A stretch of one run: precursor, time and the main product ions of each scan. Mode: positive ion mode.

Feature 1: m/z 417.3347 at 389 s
mass,RelativeIntensity
105.0702,17
107.0855,66
109.1014,89
111.1169,33
119.0857,39
121.1015,61
123.1172,29
131.0854,31
133.1012,41
135.1168,87
145.1011,42
147.1162,36
149.1323,44
159.1169,45
161.1321,16
163.1478,45
175.1110,34
175.1478,16
179.1064,17
185.1323,14
187.1477,15
191.1061,44
191.1794,17
193.1955,14
219.2110,17
247.2412,41
259.2419,14
261.2569,62
287.1978,15
339.3056,16
353.3197,74
357.3148,29
371.3302,17
381.3123,86
399.3256,100
417.3391,56

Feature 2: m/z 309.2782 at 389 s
mass,RelativeIntensity
105.0699,15
107.0856,29
109.1013,100
111.0805,5
111.1169,43
113.0962,15
119.0859,18
121.1012,44
123.1167,50
125.0961,11
125.1324,8
133.1009,27
135.1166,39
137.0958,10
137.1324,26
139.1115,11
147.1168,27
149.1324,30
151.1115,5
151.1476,10
161.1321,25
163.1479,18
165.1274,8
165.1633,8
167.1431,5
175.1479,13
177.1635,12
179.1423,9
179.1793,5
189.1631,14
245.2267,26
263.2363,18
273.2581,11
291.1937,8
291.2671,9
307.1362,5

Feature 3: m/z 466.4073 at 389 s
mass,RelativeIntensity
133.0858,100
151.0961,8
177.1118,18
195.1223,8
239.1481,33
287.2368,5
385.3112,7
413.3045,6

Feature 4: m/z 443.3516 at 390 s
mass,RelativeIntensity
105.0701,22
107.0856,33
109.1012,30
111.1169,24
119.0856,24
121.1012,28
123.1168,27
131.0852,29
133.1011,41
135.1167,38
143.0854,30
145.1011,50
147.1167,35
149.1323,29
155.0850,24
157.1010,39
159.1165,50
161.1321,36
171.1160,40
183.1168,48
185.1322,65
191.1062,28
197.1321,60
199.1480,76
211.1479,40
213.1633,55
225.1635,47
227.1786,24
239.1788,94
257.1893,31
285.1844,42
379.3353,99
397.3476,34
407.3300,37
425.3425,64
443.3518,100

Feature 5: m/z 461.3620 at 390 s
mass,RelativeIntensity
107.0858,28
109.1013,30
111.1170,16
123.1167,24
131.0848,21
133.1013,25
135.1169,29
143.0853,17
145.1008,35
147.1165,21
149.1322,25
153.0907,79
157.1011,18
159.1166,28
161.1326,25
171.1161,20
183.1161,24
185.1319,37
191.1062,18
197.1319,35
199.1479,51
211.1476,28
213.1637,39
225.1635,32
227.1792,20
239.1785,54
243.1368,22
257.1532,16
257.1890,17
271.1682,17
285.1844,56
379.3355,100
397.3477,34
407.3303,26
425.3419,74
443.3539,28

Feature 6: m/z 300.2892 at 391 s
mass,RelativeIntensity
100.0760,67
107.0858,54
109.1014,66
110.1045,7
111.0807,43
111.1171,100
113.0958,7
114.0919,51
114.0992,11
121.1013,77
123.1166,30
125.0959,39
125.1327,29
127.1116,8
128.1068,36
128.1152,6
135.1167,87
137.1322,9
139.1115,16
142.1225,21
149.1322,56
151.1482,6
153.1272,18
156.1375,7
163.1479,21
177.1638,10
181.1579,6
191.1791,19
205.1941,6
218.1989,15
240.2678,20
247.2416,40
264.2687,6
265.2521,21
282.2780,57
300.2889,58

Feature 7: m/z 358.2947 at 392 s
mass,RelativeIntensity
105.0702,7
107.0857,48
109.1014,35
111.0806,6
119.0854,25
121.0647,11
121.1014,25
123.0806,25
123.1169,25
125.0962,92
127.1117,13
133.1009,20
135.0806,30
135.1164,25
137.0956,30
139.1116,21
141.1273,51
147.1172,9
151.1113,15
153.0905,21
153.1272,11
155.1066,18
161.1323,11
169.1223,11
173.1175,11
175.1483,11
179.1427,28
193.1584,31
197.1541,21
217.1431,16
231.2102,12
249.2211,28
259.2045,23
277.2156,100
277.2450,6
295.2267,12

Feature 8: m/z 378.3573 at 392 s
mass,RelativeIntensity
109.1003,5
133.0853,37
137.0593,5
151.0962,100

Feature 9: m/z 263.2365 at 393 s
mass,RelativeIntensity
105.0701,13
107.0857,19
109.1013,47
111.0805,4
111.1169,4
113.0963,5
119.0856,24
121.1013,28
123.1168,27
133.1011,33
135.1167,20
137.0957,5
137.1325,12
141.1271,6
147.1166,27
149.1323,16
151.1115,5
151.1478,8
161.1321,29
163.1479,19
165.1634,11
175.1480,19
177.1637,5
179.1791,11
189.1638,10
203.1788,4
217.1946,4
245.2260,87
263.2364,100

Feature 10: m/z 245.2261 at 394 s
mass,RelativeIntensity
105.0702,16
107.0857,14
109.1015,10
119.0856,22
121.1011,22
123.1166,8
125.0959,6
133.1010,33
135.1167,14
137.1323,6
147.1167,24
149.1325,16
151.1477,4
161.1322,36
163.1482,15
175.1480,25
177.1636,2
189.1124,4
189.1635,12
203.1796,5
217.1950,2
245.2260,100

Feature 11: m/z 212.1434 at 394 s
mass,RelativeIntensity
100.4469,4
109.5072,6
120.0810,25
181.1009,23
212.1430,100

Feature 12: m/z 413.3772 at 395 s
mass,RelativeIntensity
105.0702,45
107.0858,23
109.1014,28
111.1171,18
117.0703,8
119.0856,15
121.0648,13
121.1013,21
123.1169,22
131.0855,17
133.1010,48
135.1167,25
137.1323,11
145.1010,38
147.1166,32
149.1325,19
157.1011,7
159.1166,93
161.1323,27
163.1481,12
165.0904,8
173.1324,32
175.1482,15
185.1322,10
187.1478,26
189.1641,9
199.1483,19
201.1634,25
203.1793,7
213.1637,38
215.1793,14
227.1791,15
241.1944,15
255.2099,22
395.3669,100
413.3767,19

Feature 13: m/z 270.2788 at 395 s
mass,RelativeIntensity
158.1537,32
176.1429,7
212.0835,6
252.1139,17
270.2785,100

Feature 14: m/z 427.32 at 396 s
mass,RelativeIntensity
107.0856,5
109.1014,5
175.1115,5
243.1739,10
289.1786,5
311.2362,7
339.2673,16
340.2755,42
381.3144,100
409.3036,16
427.3185,75

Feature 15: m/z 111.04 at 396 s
mass,RelativeIntensity
102.9565,100
106.0151,98

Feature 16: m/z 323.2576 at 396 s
mass,RelativeIntensity
105.0703,26
107.0858,40
109.1014,34
119.0857,30
121.1011,27
123.0806,8
123.1167,17
125.0962,34
131.0857,6
133.1015,46
135.0802,8
135.1167,40
137.0963,15
145.1012,6
147.1166,45
149.1328,32
151.1114,100
153.0908,8
159.1163,6
161.0960,7
161.1320,40
163.1479,14
165.1273,20
171.1170,19
175.1479,9
177.1271,6
179.1429,24
189.1632,6
207.1366,6
225.1401,13
225.1841,6
231.2110,19
249.2213,13
259.2049,16
277.2161,88
300.0616,7

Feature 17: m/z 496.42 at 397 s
mass,RelativeIntensity
117.0910,4
133.0858,100
177.1122,26
415.3140,4
440.1966,4
461.3256,13

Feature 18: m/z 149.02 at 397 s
mass,RelativeIntensity
105.0338,72
107.0859,4
121.0286,16
121.1011,3
131.0491,4
149.0232,100

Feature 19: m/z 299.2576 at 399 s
mass,RelativeIntensity
105.0702,26
107.0857,29
109.1015,100
111.0807,7
111.1171,40
119.0859,44
121.1012,41
123.0803,25
123.1170,63
125.0962,6
125.1330,8
127.0750,6
133.1012,71
135.1168,27
137.0957,24
137.1325,29
141.1275,8
147.1168,40
149.1322,21
151.1115,10
151.1481,9
155.1425,9
161.1321,40
163.1477,12
165.1273,20
165.1639,7
175.1486,12
179.1431,8
181.1586,7
189.1641,13
203.1798,6
217.1950,29
219.2096,7
245.2268,9
253.2522,7
264.2402,7

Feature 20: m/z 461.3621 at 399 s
mass,RelativeIntensity
105.0702,14
107.0495,24
107.0860,13
109.1014,26
111.1171,16
119.0854,14
121.1012,20
123.1173,21
133.1012,23
135.1167,15
137.0596,10
137.1323,11
145.1009,17
147.0804,10
147.1164,19
149.1324,15
151.0752,11
157.1010,12
159.1162,14
161.1318,17
169.0856,11
171.0808,13
171.1166,13
177.0908,12
185.1320,11
189.0910,26
199.1478,11
285.1854,17
301.2886,28
343.2992,23
383.3327,16
397.3467,25
401.3419,18
407.3303,16
425.3409,54
443.3517,100

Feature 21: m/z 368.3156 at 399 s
mass,RelativeIntensity
105.0701,20
106.0737,5
107.0859,15
109.1014,20
111.1171,8
119.0860,5
121.0649,8
121.1014,7
131.0857,5
133.1010,6
134.1046,5
135.1169,17
137.1322,4
142.1592,8
145.1008,12
147.1164,17
149.1325,7
159.1168,23
160.1196,18
161.1327,5
162.1354,5
173.1321,5
174.1357,13
183.1017,7
187.1476,5
200.1651,8
201.1644,4
214.1677,5
241.1934,5
242.1983,7
258.2281,5
273.2581,4
305.0954,4
308.2954,27
326.3052,100
350.3046,5

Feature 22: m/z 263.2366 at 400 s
mass,RelativeIntensity
105.0701,15
107.0859,16
109.1014,56
111.0806,6
119.0857,24
121.1013,31
123.0804,4
123.1169,30
127.1118,5
133.1012,38
135.1169,21
137.0960,8
137.1325,12
141.1273,4
147.1168,31
149.1325,21
151.1117,6
151.1479,10
161.1324,28
163.1480,21
165.1635,15
175.1480,22
179.1794,12
181.1586,4
189.1637,12
203.1793,8
219.2099,5
245.2260,94
263.2366,100

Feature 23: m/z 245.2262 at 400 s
mass,RelativeIntensity
105.0702,13
107.0859,12
109.1014,11
119.0856,21
121.1013,21
123.1171,7
133.1012,34
135.1166,15
137.1323,5
147.1167,27
149.1323,12
151.1479,2
161.1323,35
163.1480,16
175.1480,22
177.1631,3
189.1117,3
189.1638,12
203.1791,7
217.1948,4
245.2260,100

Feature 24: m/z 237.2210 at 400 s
mass,RelativeIntensity
107.0857,32
109.1014,45
111.0806,11
111.1171,13
113.0963,6
121.1012,60
123.1169,36
125.0961,8
135.1168,71
137.1324,20
149.1323,52
151.1477,6
153.1271,5
163.1478,30
167.1429,7
177.1635,12
219.2104,100
237.2210,86

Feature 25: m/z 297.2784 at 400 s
mass,RelativeIntensity
107.0858,56
109.1014,69
111.0806,31
111.1170,38
115.0754,5
119.0857,6
121.1012,92
122.1048,5
123.1167,43
125.0963,25
125.1324,10
133.1015,6
135.1168,100
137.1322,20
139.1115,13
141.1275,5
149.1326,70
150.1361,5
151.1477,18
153.1276,21
163.1481,37
165.1638,5
167.1429,10
169.1222,6
169.1587,14
177.1637,29
183.1378,31
191.1789,10
220.2140,13
233.2258,42
238.2245,5
243.2099,5
247.2409,25
251.2367,32
256.2635,28
265.2520,10

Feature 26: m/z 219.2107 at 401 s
mass,RelativeIntensity
107.0856,32
109.1013,18
119.0854,2
121.1012,57
123.1167,15
135.1167,54
137.1322,13
149.1322,44
159.1160,3
163.1477,30
177.1266,3
177.1634,10
203.1410,3
219.2099,100

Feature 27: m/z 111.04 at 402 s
mass,RelativeIntensity
102.9568,99
106.0153,100
109.0668,48

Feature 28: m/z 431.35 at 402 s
mass,RelativeIntensity
105.0702,22
107.0858,30
109.0651,13
109.1014,56
111.1171,22
119.0857,19
121.1013,50
123.1169,23
131.0854,13
133.1013,36
135.1168,100
145.1009,29
147.1168,26
149.1326,38
159.1167,32
161.1324,24
163.1481,63
173.1328,22
175.1477,17
177.1636,40
185.1323,14
187.1482,39
191.1790,26
201.1637,15
213.1640,18
227.1794,26
273.2565,13
275.2732,76
355.2988,20
367.3359,44
385.3477,23
395.3286,17
395.3752,23
413.3396,39
413.3789,35
431.3528,39

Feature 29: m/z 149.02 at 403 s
mass,RelativeIntensity
105.0338,80
121.0285,15
131.0492,4
149.0232,100

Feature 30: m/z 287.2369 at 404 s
mass,RelativeIntensity
107.0857,4
109.1014,4
111.1170,2
119.0857,2
121.1011,4
123.1167,3
133.1013,4
135.0803,2
135.1170,4
137.1324,4
147.1164,3
149.0961,2
149.1324,6
159.1162,3
161.1321,2
163.1111,2
163.1478,3
177.1271,31
177.1625,2
189.1637,1
191.1430,5
205.1581,3
213.1627,1
231.2107,1
259.2416,10
269.2257,6
287.2364,100

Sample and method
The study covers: Homo sapiens, Felis catus
MS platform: qExactive
Study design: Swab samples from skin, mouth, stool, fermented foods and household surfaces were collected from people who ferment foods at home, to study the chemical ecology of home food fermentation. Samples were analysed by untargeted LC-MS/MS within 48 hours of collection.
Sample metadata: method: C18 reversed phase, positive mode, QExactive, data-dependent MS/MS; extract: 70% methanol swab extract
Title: Fermentation Festival Samples GNPS
Tags: Fermentation
